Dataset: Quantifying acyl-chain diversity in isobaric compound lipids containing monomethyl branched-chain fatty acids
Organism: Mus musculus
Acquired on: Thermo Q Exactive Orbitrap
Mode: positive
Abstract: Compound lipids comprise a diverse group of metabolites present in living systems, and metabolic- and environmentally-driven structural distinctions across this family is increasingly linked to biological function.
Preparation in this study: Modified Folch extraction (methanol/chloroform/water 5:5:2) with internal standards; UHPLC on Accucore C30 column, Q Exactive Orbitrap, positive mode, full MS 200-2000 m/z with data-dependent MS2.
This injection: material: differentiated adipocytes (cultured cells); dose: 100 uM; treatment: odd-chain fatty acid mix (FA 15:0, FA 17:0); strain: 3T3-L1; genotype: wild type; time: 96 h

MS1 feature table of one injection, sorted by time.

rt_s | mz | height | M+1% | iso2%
1683 | 806.7235 | 7.9e5 | - | -
1683 | 818.7233 | 6.0e5 | - | -
1684 | 822.7541 | 3.0e6 | - | -
1684 | 848.7700 | 2.5e6 | - | -
1684 | 836.7691 | 1.8e6 | - | -
1684 | 834.7541 | 1.4e6 | 66 | -
1684 | 876.8000 | 1.2e6 | 57 | -
1684 | 862.7845 | 1.1e6 | 56 | -
1684 | 864.7995 | 1.0e6 | 57 | -
1684 | 878.8144 | 8.6e5 | 75 | -
1684 | 806.7953 | 7.6e5 | - | -
1684 | 846.7537 | 7.6e5 | - | -
1684 | 874.7859 | 5.9e5 | - | -
1684 | 892.8299 | 5.7e5 | 54 | -
1684 | 890.8124 | 4.5e5 | 61 | -
1684 | 904.8286 | 3.9e5 | - | -
1684 | 860.7697 | 3.7e5 | - | -
1685 | 565.5548 | 3.3e6 | 40 | 9
1685 | 523.5082 | 2.8e6 | 36 | 7
1685 | 807.7786 | 2.3e6 | 61 | 20
1685 | 894.8846 | 1.5e6 | 67 | 21
1685 | 565.5200 | 1.4e6 | 39 | 12
1685 | 908.9004 | 1.2e6 | 60 | 19
1685 | 951.8354 | 8.7e5 | 63 | 22
1685 | 853.8376 | 8.0e5 | 28 | -
1685 | 880.8687 | 7.1e5 | 73 | -
1685 | 866.8526 | 6.7e5 | 62 | 24
1685 | 1016.9580 | 5.2e5 | 80 | 28
1686 | 829.7617 | 3.1e6 | 64 | 20
1686 | 1030.9735 | 3.9e5 | 71 | 21
1687 | 845.7359 | 4.6e5 | - | -
1688 | 836.8066 | 1.6e6 | 59 | 25
1688 | 579.5344 | 1.3e6 | 42 | -
1688 | 872.8216 | 5.7e5 | 68 | -
1688 | 841.7615 | 4.1e5 | 61 | -
1691 | 916.8697 | 5.0e5 | - | -
1692 | 902.8542 | 8.2e5 | 68 | -
1692 | 940.8698 | 4.2e5 | 70 | -
1693 | 822.7542 | 3.4e6 | 52 | -
1693 | 850.7852 | 2.6e6 | 59 | -
1693 | 848.7701 | 2.5e6 | 59 | -
1693 | 820.7388 | 2.3e6 | 59 | -
1693 | 836.7697 | 2.0e6 | 57 | -
1693 | 834.7546 | 1.7e6 | 58 | -
1693 | 808.7389 | 1.4e6 | 57 | -
1693 | 876.8010 | 1.3e6 | - | -
1693 | 864.7998 | 1.2e6 | 58 | -
1693 | 862.7854 | 1.1e6 | 75 | -
1693 | 794.7230 | 9.8e5 | 55 | -
1693 | 846.7551 | 8.7e5 | 63 | -
1693 | 810.7537 | 7.5e5 | 56 | -
1693 | 806.7235 | 7.3e5 | 51 | -
1693 | 874.7852 | 6.9e5 | - | -
1693 | 818.7236 | 6.3e5 | 67 | -
1693 | 792.7075 | 6.1e5 | - | -
1693 | 904.8277 | 4.3e5 | - | -
1693 | 860.7705 | 4.1e5 | 71 | -
1695 | 1004.9576 | 4.0e5 | - | -
1696 | 925.8194 | 8.9e5 | 65 | 24
1696 | 878.8155 | 8.6e5 | - | -
1696 | 877.8045 | 7.4e5 | - | -
1697 | 895.8084 | 6.8e5 | 66 | 19
1698 | 890.8538 | 2.8e6 | 65 | -
1698 | 922.8710 | 1.7e6 | - | -
1698 | 799.7668 | 3.8e5 | 47 | -
1698 | 900.8879 | 3.5e5 | 74 | -
1701 | 892.8673 | 9.7e5 | 49 | -
1701 | 577.5546 | 5.5e5 | 42 | -
1701 | 935.9201 | 5.5e5 | - | -
1701 | 949.9357 | 3.4e5 | - | -
1702 | 591.5707 | 3.1e6 | 42 | 9
1702 | 563.5394 | 2.4e6 | 43 | -
1702 | 847.8108 | 1.1e6 | 66 | 26
1702 | 369.3510 | 4.9e5 | 28 | -
1703 | 869.7928 | 2.7e6 | 61 | 19
1703 | 605.5499 | 5.7e5 | 38 | -
1703 | 577.5190 | 4.4e5 | 52 | -
1703 | 991.8664 | 3.6e5 | - | -
1703 | 899.8034 | 1.0e6 | 67 | 23
1703 | 906.8850 | 4.3e5 | 62 | -
1703 | 885.7668 | 4.1e5 | - | -
1704 | 986.9106 | 3.0e6 | 68 | 29
1704 | 934.9164 | 8.3e5 | - | -
1704 | 964.9261 | 5.3e5 | 70 | 24
1704 | 948.9317 | 4.9e5 | - | -
1705 | 876.8381 | 6.3e5 | 52 | -
1705 | 978.9412 | 4.2e5 | 71 | -
1707 | 989.9257 | 3.4e5 | - | -
1708 | 966.8533 | 6.3e5 | 41 | -
1710 | 965.8504 | 1.0e6 | - | -
1710 | 963.9077 | 5.3e5 | - | -
1710 | 1030.9732 | 4.6e5 | - | -
1711 | 843.7772 | 2.8e6 | 60 | 20
1711 | 821.7955 | 1.4e6 | 67 | 19
1711 | 908.9007 | 1.1e6 | 70 | 23
1711 | 922.9158 | 7.4e5 | 65 | 21
1711 | 867.8557 | 6.2e5 | 30 | -
1711 | 880.8689 | 5.3e5 | 65 | 22
1711 | 859.7513 | 4.5e5 | 53 | -
1711 | 593.5866 | 3.9e5 | 44 | -
1711 | 551.5393 | 1.7e6 | 39 | 8
1711 | 579.5346 | 8.8e5 | 37 | 9
1711 | 894.8855 | 5.6e5 | 69 | 24
1711 | 613.5706 | 4.5e5 | 45 | 15
1712 | 822.7535 | 3.2e6 | 55 | -
1712 | 850.7844 | 3.1e6 | 58 | -
1712 | 848.7697 | 2.5e6 | 53 | -
1712 | 836.7696 | 2.2e6 | 57 | -
1712 | 824.7685 | 1.8e6 | 49 | 16
1712 | 876.8003 | 1.6e6 | 54 | -
1712 | 864.7994 | 1.5e6 | 56 | -
1712 | 862.7857 | 1.4e6 | 50 | -
1712 | 834.7545 | 1.4e6 | 57 | -
1712 | 878.8150 | 1.3e6 | 54 | 29
1712 | 808.7385 | 1.3e6 | 51 | -
1712 | 821.7418 | 1.0e6 | - | -
1712 | 794.7228 | 8.9e5 | 54 | -
1712 | 810.7531 | 8.3e5 | 55 | 15
1712 | 579.5705 | 8.2e5 | 46 | 9
1712 | 846.7535 | 7.8e5 | 46 | -
1712 | 796.7381 | 6.4e5 | 50 | -
1712 | 890.8155 | 6.4e5 | 63 | -
1712 | 551.5046 | 6.4e5 | 36 | -
1712 | 904.8304 | 6.3e5 | 55 | -
1712 | 892.8299 | 6.2e5 | 51 | -
1712 | 806.7233 | 6.1e5 | 51 | -
1712 | 874.7856 | 5.6e5 | - | -
1712 | 906.8436 | 5.0e5 | 57 | -
1712 | 792.7072 | 4.4e5 | 62 | -
1712 | 565.5189 | 3.4e5 | 48 | -
1713 | 886.8373 | 1.2e6 | 73 | 25
1713 | 850.8227 | 5.0e5 | 57 | -
1716 | 369.3512 | 1.5e6 | 30 | 4
1717 | 904.8696 | 9.7e5 | 70 | -
1717 | 916.8695 | 6.1e5 | 65 | -
1719 | 822.7541 | 2.4e6 | - | -
1719 | 836.7695 | 1.5e6 | 64 | -
1719 | 851.7885 | 1.2e6 | 59 | 25
1719 | 864.7997 | 1.1e6 | 56 | -
1719 | 876.8008 | 9.9e5 | 71 | -
1719 | 878.8145 | 8.3e5 | 57 | -
1719 | 890.8158 | 5.0e5 | - | -
1719 | 892.8309 | 4.1e5 | - | -
1725 | 605.5858 | 4.3e5 | - | -
1726 | 884.8122 | 4.2e5 | - | -
1726 | 822.7540 | 3.3e6 | 52 | -
1726 | 850.7851 | 3.3e6 | 54 | -
1726 | 848.7699 | 2.6e6 | 57 | -
1726 | 836.7697 | 2.2e6 | 60 | -
1726 | 824.7683 | 2.0e6 | 48 | 13
1726 | 820.7386 | 2.0e6 | - | -
1726 | 864.8002 | 1.7e6 | 61 | -
1726 | 876.8009 | 1.5e6 | 55 | -
1726 | 862.7853 | 1.5e6 | 51 | -
1726 | 834.7544 | 1.4e6 | 61 | -
1726 | 808.7383 | 1.4e6 | 53 | -
1726 | 878.8153 | 1.3e6 | 50 | -
1726 | 810.7534 | 8.7e5 | 52 | 16
1726 | 846.7540 | 7.9e5 | 54 | -
1726 | 890.8156 | 7.3e5 | 49 | -
1726 | 796.7385 | 7.3e5 | 44 | 9
1726 | 806.7233 | 6.3e5 | - | -
1726 | 892.8292 | 6.1e5 | 57 | -
1726 | 874.7856 | 5.8e5 | 66 | -
1726 | 904.8308 | 5.6e5 | 53 | -
1726 | 906.8437 | 5.2e5 | 61 | -
1726 | 795.7263 | 4.8e5 | - | -
1726 | 792.7070 | 4.8e5 | 50 | -
1726 | 523.5080 | 4.2e5 | - | -
1726 | 920.8621 | 3.8e5 | 50 | -
1726 | 860.7703 | 3.8e5 | 75 | -
1726 | 832.7393 | 3.6e5 | - | -
1728 | 878.8536 | 3.4e6 | 62 | 19
1728 | 939.8350 | 9.7e5 | 56 | -
1728 | 883.8086 | 7.5e5 | - | -
1728 | 1004.9576 | 7.3e5 | 69 | 25
1728 | 1000.9260 | 5.9e5 | 74 | 44
1728 | 577.5546 | 5.7e5 | 43 | -
1728 | 1018.9730 | 5.6e5 | 65 | 29
1728 | 591.5705 | 3.7e5 | 53 | -
1731 | 890.8548 | 5.2e5 | - | -
1731 | 978.9417 | 4.8e5 | 75 | 28
1731 | 992.9572 | 3.8e5 | 61 | 23
1732 | 974.9108 | 3.1e6 | 71 | 27
1732 | 913.8193 | 6.7e5 | 61 | 21
1733 | 888.8526 | 8.4e5 | 53 | -
1733 | 979.8671 | 4.0e5 | 61 | 22
1733 | 369.3512 | 2.4e6 | 29 | 4
1733 | 1119.0260 | 4.7e5 | 80 | 35
1736 | 551.5395 | 1.8e6 | 38 | 7
1737 | 852.8376 | 3.6e6 | 59 | 18
1737 | 579.5707 | 2.1e6 | 42 | 8
1737 | 857.7928 | 1.1e6 | 61 | 21
1737 | 565.5547 | 1.1e6 | 41 | 11
1737 | 922.9166 | 5.1e5 | 62 | -
1737 | 523.5081 | 4.2e5 | 40 | -
1738 | 593.5863 | 4.0e5 | 46 | -
1739 | 834.8269 | 1.8e6 | 50 | -
1741 | 822.7539 | 2.8e6 | 54 | -
1741 | 850.7848 | 2.2e6 | 56 | 28
